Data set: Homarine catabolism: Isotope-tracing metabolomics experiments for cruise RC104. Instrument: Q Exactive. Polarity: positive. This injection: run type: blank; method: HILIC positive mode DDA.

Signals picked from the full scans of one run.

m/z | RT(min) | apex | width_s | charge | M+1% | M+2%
230.0843 | 17.67 | 6.3e3 | 24 | - | - | -
439.9936 | 17.69 | 1.2e4 | 29 | - | - | -
315.0032 | 17.69 | 8.0e3 | 86 | - | - | -
273.9393 | 17.69 | 6.9e3 | 18 | - | - | -
244.1905 | 17.72 | 7.0e3 | 11 | - | - | -
195.1220 | 17.72 | 5.9e3 | 26 | - | - | -
125.0821 | 17.72 | 5.8e3 | 10 | - | - | -
184.0317 | 17.72 | 5.2e3 | 26 | - | - | -
123.0152 | 17.74 | 8.9e3 | 29 | - | - | -
164.0282 | 17.74 | 6.4e3 | 6 | - | - | -
647.8832 | 17.76 | 8.9e3 | 47 | - | - | -
290.2684 | 17.76 | 8.5e3 | 66 | - | - | -
415.9809 | 17.76 | 8.1e3 | 70 | - | - | -
201.0299 | 17.76 | 7.5e3 | 26 | - | - | -
118.1227 | 17.76 | 6.6e3 | 21 | - | - | -
220.9898 | 17.79 | 8.9e3 | 52 | - | - | -
268.9768 | 17.79 | 7.4e3 | 56 | - | - | -
192.9538 | 17.79 | 6.8e3 | 23 | - | - | -
289.9579 | 17.79 | 6.4e3 | 55 | - | - | -
175.1228 | 17.81 | 7.6e3 | 35 | - | - | -
241.0223 | 17.81 | 7.0e3 | 12 | - | - | -
414.9444 | 17.81 | 5.2e3 | 16 | - | - | -
137.9801 | 17.84 | 1.3e4 | 212 | - | - | -
154.0048 | 17.84 | 7.5e3 | 43 | - | - | -
145.0970 | 17.84 | 6.4e3 | 27 | - | - | -
543.9410 | 17.86 | 9.5e3 | 22 | - | - | -
503.9106 | 17.86 | 9.0e3 | 24 | - | - | -
137.0559 | 17.86 | 8.0e3 | 106 | - | - | -
74.5311 | 17.86 | 7.0e3 | 45 | - | - | -
294.9784 | 17.86 | 6.8e3 | 30 | - | - | -
104.1073 | 17.86 | 6.5e3 | 14 | - | - | -
136.0617 | 17.89 | 1.1e4 | 104 | - | - | -
498.9143 | 17.89 | 1.0e4 | 56 | - | - | -
434.9290 | 17.89 | 1.0e4 | 240 | - | - | -
167.0126 | 17.89 | 9.0e3 | 185 | - | - | -
226.0528 | 17.89 | 7.5e3 | 19 | - | - | -
117.1023 | 17.89 | 7.3e3 | 23 | - | - | -
89.0795 | 17.89 | 5.5e3 | 13 | - | - | -
199.0125 | 17.91 | 6.2e3 | 14 | - | - | -
324.2164 | 17.91 | 5.5e3 | 24 | - | - | -
144.1017 | 17.93 | 5.7e3 | 11 | - | - | -
115.0948 | 17.96 | 9.2e3 | 6 | - | - | -
117.0660 | 17.96 | 8.8e3 | 83 | - | - | -
309.9533 | 17.96 | 6.7e3 | 39 | - | - | -
353.9805 | 17.96 | 6.6e3 | 13 | - | - | -
209.0518 | 17.96 | 5.5e3 | 13 | - | - | -
330.9749 | 17.98 | 9.6e3 | 29 | - | - | -
86.0799 | 17.98 | 7.2e3 | 17 | - | - | -
525.8927 | 17.98 | 7.1e3 | 36 | - | - | -
426.9477 | 17.98 | 6.3e3 | 32 | - | - | -
252.1437 | 17.98 | 5.5e3 | 14 | - | - | -
142.0477 | 18.00 | 1.4e4 | 14 | - | - | -
115.0601 | 18.00 | 1.1e4 | 55 | - | - | -
187.1262 | 18.00 | 8.2e3 | 103 | - | - | -
203.0064 | 18.00 | 7.7e3 | 26 | - | - | -
524.8959 | 18.00 | 7.1e3 | 26 | - | - | -
141.0219 | 18.00 | 6.6e3 | 26 | - | - | -
191.9569 | 18.00 | 5.5e3 | 29 | - | - | -
500.9474 | 18.00 | 5.3e3 | 12 | - | - | -
396.3941 | 18.03 | 8.1e3 | 62 | - | - | -
131.0815 | 18.03 | 6.0e3 | 20 | - | - | -
165.0302 | 18.03 | 5.8e3 | 30 | - | - | -
234.1849 | 18.05 | 8.7e3 | 67 | - | - | -
188.9232 | 18.05 | 7.8e3 | 36 | - | - | -
236.0737 | 18.08 | 1.4e4 | 13 | - | - | -
198.1275 | 18.08 | 7.6e3 | 40 | - | - | -
180.9974 | 18.08 | 7.4e3 | 12 | - | - | -
747.8300 | 18.08 | 5.7e3 | 22 | - | - | -
359.1379 | 18.08 | 5.6e3 | 7 | - | - | -
254.9653 | 18.10 | 1.2e4 | 163 | - | - | -
197.9717 | 18.10 | 1.1e4 | 145 | - | - | -
91.5428 | 18.10 | 9.9e3 | 16 | - | - | -
112.0759 | 18.10 | 8.9e3 | 54 | - | - | -
179.0101 | 18.10 | 7.0e3 | 32 | - | - | -
118.1227 | 18.10 | 6.8e3 | 9 | - | - | -
280.0017 | 18.10 | 6.2e3 | 11 | - | - | -
224.9871 | 18.12 | 7.3e3 | 10 | - | - | -
88.0874 | 18.12 | 6.8e3 | 37 | - | - | -
179.0635 | 18.12 | 5.8e3 | 17 | - | - | -
109.1014 | 18.15 | 6.8e3 | 137 | - | - | -
121.9731 | 18.15 | 6.5e3 | 20 | - | - | -
98.9845 | 18.15 | 6.5e3 | 43 | - | - | -
222.1122 | 18.15 | 5.9e3 | 37 | - | - | -
201.0298 | 18.15 | 5.8e3 | 13 | - | - | -
193.1334 | 18.17 | 8.2e3 | 32 | - | - | -
141.0063 | 18.17 | 7.5e3 | 45 | - | - | -
132.1019 | 18.17 | 7.5e3 | 77 | - | - | -
257.1525 | 18.17 | 7.2e3 | 27 | - | - | -
169.0469 | 18.17 | 7.2e3 | 21 | - | - | -
128.1069 | 18.17 | 6.6e3 | 14 | - | - | -
88.0220 | 18.17 | 6.2e3 | 13 | - | - | -
544.9373 | 18.17 | 6.2e3 | 9 | - | - | -
104.0494 | 18.20 | 9.3e3 | 33 | - | - | -
158.9860 | 18.20 | 6.0e3 | 10 | - | - | -
88.1125 | 18.20 | 5.6e3 | 17 | - | - | -
558.9169 | 18.22 | 1.3e4 | 92 | - | - | -
416.9773 | 18.22 | 7.6e3 | 30 | - | - | -
143.1541 | 18.22 | 7.5e3 | 8 | - | - | -
123.0156 | 18.22 | 6.8e3 | 17 | - | - | -
244.9342 | 18.22 | 5.8e3 | 13 | - | - | -
184.0372 | 18.24 | 1.2e4 | 104 | - | - | -
256.9754 | 18.24 | 1.1e4 | 218 | - | - | -
230.0842 | 18.24 | 8.5e3 | 22 | - | - | -
141.0219 | 18.24 | 8.2e3 | 29 | - | - | -
312.0158 | 18.24 | 6.3e3 | 13 | - | - | -
112.0952 | 18.24 | 5.4e3 | 16 | - | - | -
255.9620 | 18.27 | 1.4e4 | 40 | - | - | -
124.0967 | 18.27 | 5.8e3 | 11 | - | - | -
142.0479 | 18.29 | 1.6e4 | 33 | - | - | -
106.0378 | 18.29 | 8.0e3 | 73 | - | - | -
241.9986 | 18.29 | 7.0e3 | 27 | - | - | -
151.0963 | 18.29 | 6.1e3 | 7 | - | - | -
102.0665 | 18.29 | 5.7e3 | 7 | - | - | -
240.9853 | 18.31 | 1.0e4 | 199 | - | - | -
243.2064 | 18.31 | 8.8e3 | 23 | - | - | -
647.8826 | 18.31 | 8.0e3 | 19 | - | - | -
362.9269 | 18.31 | 7.6e3 | 76 | - | - | -
649.8808 | 18.31 | 6.7e3 | 23 | - | - | -
165.1464 | 18.31 | 5.6e3 | 30 | - | - | -
162.9843 | 18.31 | 5.5e3 | 12 | - | - | -
315.9980 | 18.31 | 5.4e3 | 19 | - | - | -
123.3941 | 18.34 | 1.2e4 | 20 | - | - | -
167.0430 | 18.34 | 9.7e3 | 180 | - | - | -
225.9838 | 18.34 | 8.2e3 | 134 | - | - | -
269.9736 | 18.36 | 1.0e4 | 96 | - | - | -
125.0469 | 18.39 | 9.4e3 | 70 | - | - | -
153.0505 | 18.39 | 7.9e3 | 50 | - | - | -
83.0392 | 18.39 | 7.1e3 | 37 | - | - | -
87.0557 | 18.39 | 7.1e3 | 6 | - | - | -
243.0161 | 18.39 | 6.8e3 | 26 | - | - | -
237.9537 | 18.39 | 5.6e3 | 12 | - | - | -
91.0295 | 18.41 | 1.8e4 | 21 | - | - | -
226.1798 | 18.41 | 7.9e3 | 72 | - | - | -
523.8950 | 18.44 | 1.7e4 | 102 | - | - | -
165.0507 | 18.44 | 8.3e3 | 109 | - | - | -
68.0501 | 18.44 | 7.9e3 | 83 | - | - | -
175.1227 | 18.44 | 6.3e3 | 15 | - | - | -
374.9614 | 18.44 | 6.0e3 | 13 | - | - | -
122.0714 | 18.44 | 5.7e3 | 9 | - | - | -
358.2005 | 18.44 | 5.7e3 | 26 | - | - | -
414.9444 | 18.44 | 5.7e3 | 16 | - | - | -
308.9899 | 18.46 | 9.0e3 | 38 | - | - | -
329.9637 | 18.46 | 6.7e3 | 29 | - | - | -
355.3676 | 18.46 | 6.7e3 | 16 | - | - | -
211.1690 | 18.46 | 6.2e3 | 10 | - | - | -
239.9638 | 18.48 | 2.4e4 | 180 | - | - | -
324.9674 | 18.48 | 6.4e3 | 31 | - | - | -
98.9888 | 18.48 | 6.0e3 | 23 | - | - | -
200.0445 | 18.48 | 5.7e3 | 22 | - | - | -
240.0139 | 18.48 | 5.4e3 | 21 | - | - | -
470.9373 | 18.51 | 7.4e3 | 22 | - | - | -
257.1526 | 18.51 | 6.7e3 | 31 | - | - | -
317.0773 | 18.51 | 6.7e3 | 9 | - | - | -
183.0805 | 18.51 | 6.1e3 | 9 | - | - | -
288.9998 | 18.53 | 7.7e3 | 41 | - | - | -
144.0308 | 18.53 | 7.3e3 | 27 | - | - | -
642.8867 | 18.56 | 8.5e3 | 56 | - | - | -
175.9898 | 18.56 | 6.6e3 | 17 | - | - | -
110.0603 | 18.60 | 5.8e3 | 26 | - | - | -
164.0335 | 18.60 | 5.6e3 | 10 | - | - | -
454.9599 | 18.60 | 5.5e3 | 32 | - | - | -
102.0665 | 18.60 | 5.3e3 | 16 | - | - | -
127.0172 | 18.60 | 5.2e3 | 11 | - | - | -
415.9810 | 18.63 | 8.2e3 | 34 | - | - | -
544.9374 | 18.63 | 7.5e3 | 18 | - | - | -
230.0843 | 18.63 | 7.5e3 | 6 | - | - | -
165.1466 | 18.63 | 6.6e3 | 13 | - | - | -
145.0970 | 18.63 | 6.3e3 | 20 | - | - | -
102.0133 | 18.63 | 5.5e3 | 14 | - | - | -
327.9433 | 18.65 | 7.9e3 | 57 | - | - | -
163.0752 | 18.65 | 7.6e3 | 27 | - | - | -
74.5311 | 18.65 | 7.0e3 | 26 | - | - | -
180.9974 | 18.65 | 6.9e3 | 68 | - | - | -
543.9408 | 18.65 | 6.7e3 | 42 | - | - | -
197.1283 | 18.65 | 5.9e3 | 10 | - | - | -
128.0707 | 18.65 | 5.2e3 | 17 | - | - | -
147.1127 | 18.67 | 8.5e3 | 24 | - | - | -
226.0239 | 18.67 | 5.9e3 | 10 | - | - | -
143.1542 | 18.67 | 5.8e3 | 30 | - | - | -
140.0817 | 18.67 | 5.5e3 | 11 | - | - | -
222.1122 | 18.67 | 5.5e3 | 18 | - | - | -
142.0479 | 18.70 | 1.6e4 | 19 | - | - | -
123.1123 | 18.70 | 6.9e3 | 21 | - | - | -
112.0952 | 18.70 | 6.8e3 | 11 | - | - | -
161.9987 | 18.70 | 5.6e3 | 23 | - | - | -
156.9824 | 18.72 | 2.5e4 | 7 | - | - | -
117.1023 | 18.72 | 7.8e3 | 130 | - | - | -
200.0341 | 18.72 | 5.8e3 | 17 | - | - | -
75.0940 | 18.72 | 5.7e3 | 11 | - | - | -
170.0963 | 18.72 | 5.4e3 | 13 | - | - | -
524.8963 | 18.75 | 9.3e3 | 62 | - | - | -
95.0188 | 18.75 | 7.6e3 | 6 | - | - | -
260.9970 | 18.75 | 5.2e3 | 11 | - | - | -
112.0871 | 18.77 | 6.6e3 | 33 | - | - | -
91.0295 | 18.79 | 2.0e4 | 40 | - | - | -
181.9941 | 18.79 | 8.2e3 | 8 | - | - | -
181.1625 | 18.79 | 6.9e3 | 7 | - | - | -
295.9778 | 18.79 | 5.9e3 | 21 | - | - | -
156.9825 | 18.82 | 2.2e4 | 11 | - | - | -
192.9538 | 18.82 | 8.0e3 | 54 | - | - | -
409.9838 | 18.82 | 7.3e3 | 19 | - | - | -
241.9987 | 18.82 | 5.3e3 | 7 | - | - | -
89.0602 | 18.84 | 1.1e4 | 24 | - | - | -
416.9775 | 18.84 | 9.3e3 | 21 | - | - | -
88.1125 | 18.84 | 7.1e3 | 24 | - | - | -
259.0079 | 18.84 | 7.0e3 | 20 | - | - | -
88.0874 | 18.84 | 6.9e3 | 23 | - | - | -
257.9619 | 18.84 | 6.7e3 | 11 | - | - | -
243.0162 | 18.84 | 6.7e3 | 29 | - | - | -
329.9638 | 18.86 | 8.2e3 | 33 | - | - | -
398.9353 | 18.86 | 5.3e3 | 20 | - | - | -
503.9106 | 18.89 | 9.4e3 | 73 | - | - | -
224.9871 | 18.89 | 9.2e3 | 57 | - | - | -
196.9750 | 18.89 | 7.9e3 | 57 | - | - | -
112.0507 | 18.89 | 7.6e3 | 45 | - | - | -
495.8826 | 18.89 | 7.1e3 | 47 | - | - | -
161.0500 | 18.89 | 6.8e3 | 63 | - | - | -
164.6117 | 18.89 | 6.4e3 | 32 | - | - | -
141.0220 | 18.89 | 6.0e3 | 10 | - | - | -
241.0224 | 18.89 | 5.8e3 | 13 | - | - | -
245.0196 | 18.89 | 5.3e3 | 10 | - | - | -
225.9838 | 18.91 | 9.9e3 | 79 | - | - | -
663.8605 | 18.91 | 9.8e3 | 61 | - | - | -
100.0509 | 18.91 | 7.0e3 | 37 | - | - | -
109.1014 | 18.91 | 7.0e3 | 37 | - | - | -
142.9962 | 18.91 | 6.6e3 | 9 | - | - | -
163.5245 | 18.91 | 5.6e3 | 7 | - | - | -
89.0795 | 18.91 | 5.4e3 | 26 | - | - | -
253.9519 | 18.94 | 8.7e3 | 76 | - | - | -
289.9579 | 18.94 | 7.4e3 | 26 | - | - | -
178.0823 | 18.94 | 7.4e3 | 64 | - | - | -
273.9393 | 18.98 | 7.9e3 | 86 | - | - | -
156.0766 | 18.98 | 7.5e3 | 21 | - | - | -
123.0552 | 18.98 | 6.8e3 | 36 | - | - | -
321.9004 | 19.01 | 7.5e3 | 19 | - | - | -
315.0032 | 19.01 | 7.2e3 | 66 | - | - | -
319.1142 | 19.03 | 9.1e3 | 34 | - | - | -
181.1625 | 19.03 | 8.5e3 | 24 | - | - | -
165.0302 | 19.03 | 7.1e3 | 42 | - | - | -
226.1799 | 19.03 | 6.6e3 | 7 | - | - | -
241.9986 | 19.03 | 6.5e3 | 17 | - | - | -
232.1140 | 19.03 | 6.0e3 | 36 | - | - | -
190.0497 | 19.05 | 8.2e3 | 14 | - | - | -
175.0534 | 19.05 | 8.0e3 | 12 | - | - | -
315.9982 | 19.05 | 7.2e3 | 30 | - | - | -
244.9343 | 19.05 | 7.2e3 | 31 | - | - | -
199.1884 | 19.05 | 6.6e3 | 19 | - | - | -
426.9478 | 19.05 | 6.6e3 | 14 | - | - | -
285.9885 | 19.05 | 5.9e3 | 10 | - | - | -
236.0737 | 19.08 | 1.6e4 | 64 | - | - | -
131.0815 | 19.08 | 8.2e3 | 12 | - | - | -
172.9582 | 19.08 | 7.9e3 | 57 | - | - | -
539.8722 | 19.08 | 6.6e3 | 14 | - | - | -
383.3990 | 19.10 | 2.2e4 | 348 | 1 | 25 | -
128.9535 | 19.10 | 1.3e4 | 107 | - | - | -
330.9749 | 19.10 | 8.7e3 | 56 | - | - | -
122.9695 | 19.10 | 6.5e3 | 13 | - | - | -
199.9959 | 19.10 | 5.6e3 | 10 | - | - | -
83.0393 | 19.12 | 1.0e4 | 49 | - | - | -
111.5410 | 19.12 | 8.9e3 | 49 | - | - | -
525.8927 | 19.12 | 7.8e3 | 46 | - | - | -
181.9941 | 19.12 | 7.6e3 | 35 | - | - | -
648.8840 | 19.12 | 7.2e3 | 22 | - | - | -
186.0541 | 19.12 | 5.7e3 | 17 | - | - | -
346.9494 | 19.15 | 1.4e4 | 76 | - | - | -
164.0801 | 19.15 | 1.2e4 | 16 | - | - | -
101.0794 | 19.15 | 7.9e3 | 60 | - | - | -
191.9570 | 19.15 | 7.3e3 | 52 | - | - | -
141.0064 | 19.15 | 6.4e3 | 17 | - | - | -
163.5243 | 19.15 | 6.0e3 | 17 | - | - | -
543.9407 | 19.15 | 5.4e3 | 7 | - | - | -
162.1275 | 19.15 | 5.4e3 | 27 | - | - | -
88.0220 | 19.15 | 5.2e3 | 20 | - | - | -
304.9365 | 19.17 | 1.5e4 | 66 | - | - | -
544.9368 | 19.17 | 6.1e3 | 22 | - | - | -
245.9684 | 19.17 | 5.9e3 | 23 | - | - | -
245.0196 | 19.17 | 5.6e3 | 13 | - | - | -
164.0530 | 19.20 | 1.3e4 | 46 | - | - | -
169.0469 | 19.20 | 7.2e3 | 43 | - | - | -
149.0596 | 19.20 | 5.5e3 | 16 | - | - | -
220.9898 | 19.22 | 6.0e3 | 23 | - | - | -
102.0552 | 19.22 | 5.4e3 | 14 | - | - | -
200.0340 | 19.25 | 7.6e3 | 43 | - | - | -
170.0963 | 19.25 | 7.0e3 | 23 | - | - | -
87.0558 | 19.25 | 6.2e3 | 16 | - | - | -
315.9981 | 19.25 | 5.5e3 | 13 | - | - | -
122.9698 | 19.25 | 5.3e3 | 9 | - | - | -
178.1224 | 19.27 | 8.1e3 | 87 | - | - | -
268.9767 | 19.29 | 7.0e3 | 70 | - | - | -
309.9534 | 19.29 | 6.7e3 | 12 | - | - | -
518.8918 | 19.29 | 6.6e3 | 12 | - | - | -
95.0188 | 19.29 | 5.9e3 | 9 | - | - | -
100.0508 | 19.32 | 6.3e3 | 24 | - | - | -
190.0497 | 19.32 | 5.7e3 | 24 | - | - | -
109.1014 | 19.34 | 7.5e3 | 49 | - | - | -
167.1540 | 19.34 | 7.5e3 | 29 | - | - | -
102.0133 | 19.34 | 5.7e3 | 23 | - | - | -
203.0064 | 19.37 | 7.8e3 | 60 | - | - | -
91.0295 | 19.39 | 1.6e4 | 131 | - | - | -
142.0479 | 19.39 | 1.6e4 | 29 | - | - | -
222.9523 | 19.39 | 1.0e4 | 25 | - | - | -
294.9784 | 19.39 | 8.9e3 | 33 | - | - | -
142.1225 | 19.39 | 8.1e3 | 88 | - | - | -
289.9579 | 19.39 | 8.1e3 | 17 | - | - | -
327.9434 | 19.42 | 6.6e3 | 39 | - | - | -
257.1526 | 19.42 | 6.3e3 | 26 | - | - | -
243.2064 | 19.44 | 7.8e3 | 29 | - | - | -
117.0660 | 19.44 | 7.1e3 | 32 | - | - | -
171.1377 | 19.44 | 5.9e3 | 12 | - | - | -
358.2008 | 19.44 | 5.8e3 | 16 | - | - | -
168.0252 | 19.46 | 5.7e3 | 20 | - | - | -
241.0223 | 19.46 | 5.6e3 | 19 | - | - | -
123.0151 | 19.49 | 8.8e3 | 76 | - | - | -
68.0501 | 19.49 | 8.6e3 | 53 | - | - | -
163.0752 | 19.49 | 8.4e3 | 20 | - | - | -
362.9269 | 19.49 | 8.3e3 | 32 | - | - | -
86.0799 | 19.49 | 8.1e3 | 74 | - | - | -
359.1381 | 19.49 | 7.4e3 | 10 | - | - | -
185.0574 | 19.49 | 5.9e3 | 10 | - | - | -
353.9805 | 19.49 | 5.8e3 | 22 | - | - | -
280.9985 | 19.49 | 5.7e3 | 11 | - | - | -
156.9825 | 19.51 | 2.4e4 | 20 | - | - | -
308.9900 | 19.51 | 8.9e3 | 30 | - | - | -
103.0869 | 19.51 | 7.6e3 | 60 | - | - | -
451.8932 | 19.51 | 5.8e3 | 20 | - | - | -
234.1150 | 19.51 | 5.4e3 | 23 | - | - | -
142.0478 | 19.53 | 1.6e4 | 9 | - | - | -
343.2950 | 19.53 | 9.1e3 | 74 | - | - | -
420.3313 | 19.53 | 6.5e3 | 16 | - | - | -
222.1122 | 19.53 | 6.4e3 | 11 | - | - | -
288.9998 | 19.53 | 6.3e3 | 14 | - | - | -
203.0064 | 19.53 | 5.9e3 | 17 | - | - | -
98.9845 | 19.53 | 5.6e3 | 19 | - | - | -
642.8867 | 19.56 | 7.0e3 | 27 | - | - | -
119.0622 | 19.56 | 5.4e3 | 12 | - | - | -
118.1227 | 19.56 | 5.3e3 | 35 | - | - | -
143.1541 | 19.56 | 5.2e3 | 26 | - | - | -
101.1076 | 19.58 | 9.0e3 | 93 | - | - | -
244.0234 | 19.58 | 8.2e3 | 60 | - | - | -
147.0076 | 19.58 | 8.0e3 | 98 | - | - | -
131.0815 | 19.58 | 7.5e3 | 29 | - | - | -
121.9731 | 19.58 | 6.0e3 | 30 | - | - | -
141.0219 | 19.58 | 5.8e3 | 10 | - | - | -
202.9968 | 19.58 | 5.6e3 | 14 | - | - | -
470.9375 | 19.61 | 6.7e3 | 39 | - | - | -
191.9569 | 19.61 | 5.5e3 | 11 | - | - | -
361.9188 | 19.63 | 9.0e3 | 195 | - | - | -
142.1224 | 19.63 | 8.5e3 | 10 | - | - | -
280.0016 | 19.63 | 5.7e3 | 17 | - | - | -
106.0378 | 19.65 | 7.4e3 | 7 | - | - | -
124.0967 | 19.65 | 7.0e3 | 42 | - | - | -
544.9375 | 19.65 | 5.3e3 | 13 | - | - | -
142.0479 | 19.68 | 1.5e4 | 16 | - | - | -
416.9775 | 19.68 | 9.6e3 | 132 | - | - | -
156.0766 | 19.68 | 7.9e3 | 49 | - | - | -
294.9785 | 19.70 | 7.2e3 | 13 | - | - | -
274.2736 | 19.70 | 6.8e3 | 16 | - | - | -
214.9358 | 19.70 | 6.1e3 | 24 | - | - | -
175.1188 | 19.73 | 1.9e4 | 29 | - | - | -
104.0494 | 19.73 | 5.8e3 | 14 | - | - | -
238.9878 | 19.75 | 2.7e4 | 481 | - | - | -
392.2869 | 19.75 | 9.4e3 | 282 | - | - | -
202.9968 | 19.75 | 6.3e3 | 14 | - | - | -
358.2004 | 19.75 | 6.0e3 | 13 | - | - | -
219.9891 | 19.78 | 2.0e4 | 385 | - | - | -
125.0469 | 19.78 | 1.0e4 | 144 | - | - | -
648.8843 | 19.78 | 9.4e3 | 81 | - | - | -
123.0151 | 19.78 | 8.3e3 | 23 | - | - | -
268.9768 | 19.78 | 6.8e3 | 17 | - | - | -
174.9931 | 19.78 | 6.2e3 | 14 | - | - | -
244.1904 | 19.78 | 5.7e3 | 27 | - | - | -
152.1279 | 19.78 | 5.2e3 | 10 | - | - | -
158.1538 | 19.80 | 9.4e3 | 14 | - | - | -
141.0064 | 19.80 | 8.6e3 | 20 | - | - | -
295.9776 | 19.80 | 8.1e3 | 26 | - | - | -
153.0505 | 19.80 | 7.8e3 | 56 | - | - | -
289.9838 | 19.80 | 7.1e3 | 37 | - | - | -
122.9696 | 19.82 | 6.9e3 | 13 | - | - | -
245.0197 | 19.82 | 6.6e3 | 17 | - | - | -
145.0187 | 19.82 | 6.0e3 | 7 | - | - | -
185.0583 | 19.82 | 5.6e3 | 9 | - | - | -
243.0161 | 19.85 | 7.1e3 | 24 | - | - | -
165.0507 | 19.85 | 6.8e3 | 30 | - | - | -
211.1691 | 19.85 | 5.4e3 | 14 | - | - | -
123.3942 | 19.87 | 1.2e4 | 26 | - | - | -
95.0188 | 19.87 | 6.7e3 | 41 | - | - | -
257.1526 | 19.87 | 6.3e3 | 19 | - | - | -
180.9973 | 19.87 | 6.0e3 | 33 | - | - | -
178.9626 | 19.87 | 5.9e3 | 27 | - | - | -
161.9987 | 19.87 | 5.5e3 | 13 | - | - | -
81.5211 | 19.89 | 1.3e4 | 83 | - | - | -
232.1133 | 19.89 | 7.5e3 | 45 | - | - | -
163.5244 | 19.89 | 7.5e3 | 54 | - | - | -
112.0871 | 19.89 | 6.9e3 | 54 | - | - | -
186.1851 | 19.92 | 1.2e4 | 122 | - | - | -
200.0340 | 19.92 | 9.8e3 | 51 | - | - | -
317.0776 | 19.92 | 7.6e3 | 17 | - | - | -
163.0751 | 19.92 | 7.4e3 | 41 | - | - | -
226.0239 | 19.92 | 5.6e3 | 27 | - | - | -
89.0602 | 19.94 | 9.4e3 | 130 | - | - | -
